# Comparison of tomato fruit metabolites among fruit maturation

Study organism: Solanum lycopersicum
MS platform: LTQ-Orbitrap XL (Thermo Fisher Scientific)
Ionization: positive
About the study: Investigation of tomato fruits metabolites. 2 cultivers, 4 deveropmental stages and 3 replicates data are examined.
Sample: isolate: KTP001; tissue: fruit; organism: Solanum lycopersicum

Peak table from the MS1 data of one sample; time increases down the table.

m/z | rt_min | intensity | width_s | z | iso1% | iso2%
464.213 | 10.98 | 1.7e5 | 13 | 1 | 24 | -
166.086 | 10.98 | 1.4e5 | 20 | - | - | -
210.076 | 10.98 | 9.3e4 | 15 | - | - | -
389.155 | 10.98 | 9.1e4 | 17 | 1 | 21 | -
502.240 | 10.98 | 6.8e4 | 11 | - | - | -
457.112 | 10.98 | 6.5e4 | 15 | - | - | -
450.270 | 10.98 | 4.2e4 | 19 | - | - | -
158.003 | 11.01 | 2.9e5 | 124 | 1 | 4 | -
445.182 | 11.01 | 2.5e5 | 13 | 1 | 22 | -
202.090 | 11.01 | 1.3e5 | 39 | 1 | 11 | -
428.155 | 11.01 | 7.0e4 | 13 | - | - | -
276.217 | 11.01 | 5.2e4 | 22 | - | - | -
327.072 | 11.01 | 5.1e4 | 26 | - | - | -
578.492 | 11.01 | 4.0e4 | 15 | - | - | -
578.553 | 11.01 | 3.8e4 | 21 | - | - | -
277.166 | 11.04 | 6.0e4 | 11 | - | - | -
290.160 | 11.04 | 5.2e4 | 15 | - | - | -
362.181 | 11.04 | 4.3e4 | 13 | - | - | -
562.270 | 11.07 | 5.9e4 | 11 | - | - | -
187.123 | 11.10 | 4.0e4 | 11 | - | - | -
578.441 | 11.10 | 3.8e4 | 23 | - | - | -
225.076 | 11.13 | 3.0e5 | 13 | 1 | 12 | -
404.155 | 11.13 | 1.2e5 | 11 | 1 | 17 | -
327.057 | 11.13 | 5.5e4 | 7 | - | - | -
207.065 | 11.16 | 1.1e5 | 11 | - | - | -
578.404 | 11.16 | 3.4e4 | 37 | - | - | -
207.138 | 11.19 | 2.8e5 | 21 | 1 | 14 | -
160.141 | 11.19 | 2.3e5 | 8 | 2 | 20 | -
404.228 | 11.19 | 9.7e4 | 13 | 1 | 18 | -
432.259 | 11.19 | 7.3e4 | 19 | - | - | -
195.065 | 11.23 | 3.0e5 | 15 | 1 | 13 | -
225.148 | 11.23 | 2.9e5 | 15 | 1 | 14 | -
597.181 | 11.23 | 2.8e5 | 15 | 1 | 28 | 9
353.327 | 11.23 | 2.3e5 | 15 | 1 | 27 | -
151.112 | 11.23 | 1.6e5 | 15 | 1 | 13 | -
177.055 | 11.23 | 1.4e5 | 15 | - | - | -
357.118 | 11.23 | 7.1e4 | 17 | 1 | 27 | -
129.139 | 11.23 | 5.3e4 | 17 | - | - | -
561.160 | 11.23 | 4.7e4 | 13 | - | - | -
227.164 | 11.23 | 4.3e4 | 11 | - | - | -
578.149 | 11.23 | 4.2e4 | 22 | - | - | -
203.223 | 11.26 | 2.2e5 | 13 | 1 | 9 | -
169.156 | 11.26 | 1.1e5 | 11 | - | - | -
199.302 | 11.26 | 8.1e4 | 24 | - | - | -
327.081 | 11.26 | 6.1e4 | 8 | - | - | -
389.217 | 11.26 | 5.7e4 | 13 | - | - | -
459.128 | 11.26 | 5.0e4 | 15 | - | - | -
302.106 | 11.26 | 4.6e4 | 11 | - | - | -
578.379 | 11.26 | 4.5e4 | 26 | - | - | -
578.428 | 11.26 | 4.0e4 | 23 | - | - | -
187.133 | 11.26 | 3.6e4 | 13 | - | - | -
548.197 | 11.29 | 6.9e4 | 11 | - | - | -
374.144 | 11.29 | 5.1e4 | 15 | - | - | -
578.354 | 11.29 | 3.5e4 | 21 | - | - | -
578.367 | 11.29 | 3.4e4 | 17 | - | - | -
394.243 | 11.32 | 1.3e5 | 11 | 1 | 19 | -
578.344 | 11.32 | 4.2e4 | 28 | - | - | -
369.118 | 11.32 | 4.0e4 | 15 | - | - | -
237.187 | 11.32 | 3.5e4 | 24 | - | - | -
209.117 | 11.35 | 1.4e5 | 11 | 1 | 20 | -
193.071 | 11.35 | 1.1e5 | 15 | - | - | -
274.201 | 11.35 | 8.4e4 | 17 | - | - | -
295.102 | 11.35 | 5.1e4 | 11 | - | - | -
359.170 | 11.35 | 3.9e4 | 9 | - | - | -
578.081 | 11.35 | 3.4e4 | 30 | - | - | -
169.662 | 11.38 | 6.5e4 | 11 | - | - | -
578.047 | 11.38 | 4.1e4 | 19 | - | - | -
578.113 | 11.38 | 3.7e4 | 38 | - | - | -
251.149 | 11.38 | 3.6e4 | 13 | - | - | -
178.175 | 11.41 | 8.4e4 | 11 | - | - | -
327.106 | 11.41 | 4.2e4 | 15 | - | - | -
209.117 | 11.44 | 2.2e5 | 7 | 1 | 13 | -
191.107 | 11.44 | 1.0e5 | 13 | - | - | -
411.163 | 11.44 | 6.7e4 | 15 | - | - | -
197.117 | 11.44 | 5.8e4 | 53 | - | - | -
214.067 | 11.44 | 4.2e4 | 11 | - | - | -
443.100 | 11.44 | 4.0e4 | 15 | - | - | -
434.238 | 11.47 | 1.0e5 | 15 | 1 | 19 | -
578.315 | 11.47 | 4.3e4 | 21 | - | - | -
130.526 | 11.47 | 3.6e4 | 73 | - | - | -
464.213 | 11.50 | 1.8e5 | 11 | 1 | 22 | -
325.113 | 11.50 | 4.8e4 | 11 | - | - | -
474.281 | 11.50 | 4.7e4 | 13 | - | - | -
578.125 | 11.50 | 4.6e4 | 11 | - | - | -
684.235 | 11.54 | 2.7e5 | 13 | 1 | 27 | -
246.170 | 11.54 | 6.1e4 | 24 | - | - | -
327.092 | 11.54 | 6.0e4 | 17 | - | - | -
578.264 | 11.54 | 4.1e4 | 60 | - | - | -
411.113 | 11.54 | 3.5e4 | 9 | - | - | -
474.176 | 11.57 | 2.7e5 | 13 | 1 | 20 | -
199.304 | 11.57 | 6.6e4 | 21 | - | - | -
225.112 | 11.57 | 6.4e4 | 11 | - | - | -
408.223 | 11.60 | 6.0e4 | 11 | - | - | -
232.191 | 11.63 | 2.4e5 | 11 | 1 | 12 | -
207.138 | 11.63 | 2.1e5 | 13 | 1 | 19 | -
404.228 | 11.63 | 1.5e5 | 15 | 1 | 24 | -
369.191 | 11.63 | 6.7e4 | 15 | - | - | -
191.085 | 11.63 | 6.5e4 | 11 | - | - | -
293.116 | 11.63 | 5.6e4 | 11 | - | - | -
213.112 | 11.63 | 4.6e4 | 23 | - | - | -
423.179 | 11.63 | 4.1e4 | 9 | - | - | -
327.071 | 11.63 | 3.4e4 | 15 | - | - | -
123.117 | 11.66 | 5.2e4 | 15 | - | - | -
321.148 | 11.66 | 4.3e4 | 13 | - | - | -
578.201 | 11.66 | 4.2e4 | 15 | - | - | -
578.246 | 11.66 | 3.7e4 | 17 | - | - | -
290.150 | 11.70 | 7.9e4 | 13 | - | - | -
195.088 | 11.73 | 3.0e5 | 23 | - | - | -
356.191 | 11.73 | 6.1e4 | 11 | - | - | -
304.175 | 11.73 | 3.9e4 | 19 | - | - | -
339.165 | 11.73 | 3.7e4 | 11 | - | - | -
276.217 | 11.76 | 1.1e5 | 26 | 1 | 14 | -
359.170 | 11.76 | 5.8e4 | 13 | - | - | -
177.112 | 11.76 | 5.0e4 | 11 | - | - | -
230.175 | 11.76 | 4.8e4 | 13 | - | - | -
492.186 | 11.76 | 4.7e4 | 25 | - | - | -
905.256 | 11.85 | 8.1e4 | 13 | 1 | 58 | -
440.149 | 11.89 | 5.3e4 | 17 | - | - | -
388.254 | 11.92 | 5.0e4 | 19 | - | - | -
139.112 | 11.92 | 4.0e4 | 25 | - | - | -
578.021 | 11.92 | 3.8e4 | 32 | - | - | -
578.061 | 11.92 | 3.7e4 | 15 | - | - | -
504.219 | 11.92 | 3.4e4 | 11 | - | - | -
487.192 | 11.95 | 1.3e5 | 11 | - | - | -
327.094 | 11.95 | 4.0e4 | 26 | - | - | -
596.255 | 11.98 | 1.3e5 | 11 | 1 | 29 | -
325.139 | 11.98 | 9.8e4 | 13 | 1 | 17 | -
444.165 | 11.98 | 6.9e4 | 13 | - | - | -
327.084 | 11.98 | 6.8e4 | 19 | - | - | -
578.222 | 11.98 | 4.4e4 | 11 | - | - | -
404.155 | 12.01 | 1.0e5 | 9 | - | - | -
225.076 | 12.01 | 9.7e4 | 13 | - | - | -
340.103 | 12.01 | 3.5e4 | 9 | - | - | -
320.243 | 12.04 | 8.6e4 | 13 | 1 | 16 | -
199.306 | 12.04 | 6.8e4 | 32 | - | - | -
209.154 | 12.04 | 4.1e4 | 11 | - | - | -
578.141 | 12.04 | 3.5e4 | 17 | - | - | -
578.170 | 12.04 | 3.4e4 | 9 | - | - | -
102.055 | 12.07 | 1.9e5 | 278 | - | - | -
327.071 | 12.07 | 6.1e4 | 9 | - | - | -
339.107 | 12.07 | 5.9e4 | 15 | - | - | -
406.244 | 12.07 | 3.9e4 | 15 | - | - | -
578.370 | 12.07 | 3.6e4 | 37 | - | - | -
252.087 | 12.10 | 1.8e5 | 15 | 1 | 15 | -
206.081 | 12.10 | 8.1e4 | 15 | - | - | -
147.044 | 12.10 | 5.8e4 | 15 | - | - | -
578.290 | 12.10 | 3.6e4 | 13 | - | - | -
274.201 | 12.13 | 9.2e4 | 15 | - | - | -
161.117 | 12.13 | 4.2e4 | 13 | - | - | -
540.229 | 12.17 | 2.8e5 | 13 | 1 | 25 | -
361.149 | 12.17 | 1.5e5 | 11 | 1 | 23 | -
199.096 | 12.17 | 5.8e4 | 17 | - | - | -
327.060 | 12.17 | 5.6e4 | 17 | - | - | -
207.138 | 12.17 | 4.8e4 | 11 | - | - | -
181.086 | 12.17 | 4.4e4 | 11 | - | - | -
387.201 | 12.20 | 1.1e5 | 11 | 1 | 19 | -
225.149 | 12.20 | 8.7e4 | 15 | - | - | -
195.088 | 12.26 | 3.1e5 | 67 | - | - | -
327.067 | 12.26 | 5.4e4 | 20 | - | - | -
199.310 | 12.29 | 6.2e4 | 9 | - | - | -
578.096 | 12.29 | 3.9e4 | 22 | - | - | -
202.123 | 12.32 | 6.7e4 | 11 | - | - | -
229.143 | 12.35 | 2.6e5 | 22 | 1 | 12 | -
408.223 | 12.35 | 1.9e5 | 20 | 1 | 16 | -
211.133 | 12.35 | 1.3e5 | 22 | 1 | 16 | -
205.143 | 12.35 | 1.1e5 | 13 | - | - | -
384.223 | 12.35 | 8.7e4 | 9 | - | - | -
413.207 | 12.35 | 5.9e4 | 13 | - | - | -
231.050 | 12.35 | 4.5e4 | 15 | - | - | -
391.196 | 12.35 | 4.2e4 | 17 | - | - | -
203.128 | 12.35 | 3.6e4 | 11 | - | - | -
169.122 | 12.35 | 3.5e4 | 24 | - | - | -
127.112 | 12.35 | 3.4e4 | 18 | - | - | -
336.155 | 12.38 | 8.7e4 | 9 | 2 | 40 | -
199.308 | 12.38 | 6.5e4 | 15 | - | - | -
163.039 | 12.41 | 4.0e4 | 28 | - | - | -
596.219 | 12.44 | 7.5e4 | 11 | 1 | 24 | -
484.200 | 12.44 | 6.5e4 | 9 | 1 | 27 | -
393.103 | 12.44 | 4.0e4 | 17 | - | - | -
312.228 | 12.47 | 5.2e4 | 11 | - | - | -
145.050 | 12.54 | 2.6e5 | 168 | - | - | -
327.087 | 12.54 | 6.6e4 | 15 | - | - | -
306.191 | 12.57 | 5.5e4 | 63 | - | - | -
577.882 | 12.57 | 3.9e4 | 21 | - | - | -
127.039 | 12.60 | 2.4e5 | 402 | - | - | -
201.112 | 12.60 | 1.1e5 | 15 | - | - | -
363.165 | 12.60 | 5.9e4 | 13 | - | - | -
542.244 | 12.60 | 4.9e4 | 13 | - | - | -
525.218 | 12.63 | 8.4e4 | 11 | - | - | -
188.128 | 12.63 | 6.0e4 | 15 | - | - | -
170.118 | 12.63 | 4.8e4 | 11 | - | - | -
235.176 | 12.63 | 4.0e4 | 26 | - | - | -
692.347 | 12.63 | 3.5e4 | 9 | - | - | -
503.223 | 12.66 | 9.8e4 | 13 | 1 | 24 | -
543.156 | 12.66 | 5.0e4 | 15 | - | - | -
411.113 | 12.69 | 9.6e4 | 33 | - | - | -
486.197 | 12.69 | 6.0e4 | 11 | - | - | -
285.133 | 12.72 | 4.0e4 | 15 | - | - | -
577.780 | 12.72 | 3.9e4 | 15 | - | - | -
235.184 | 12.72 | 3.8e4 | 26 | - | - | -
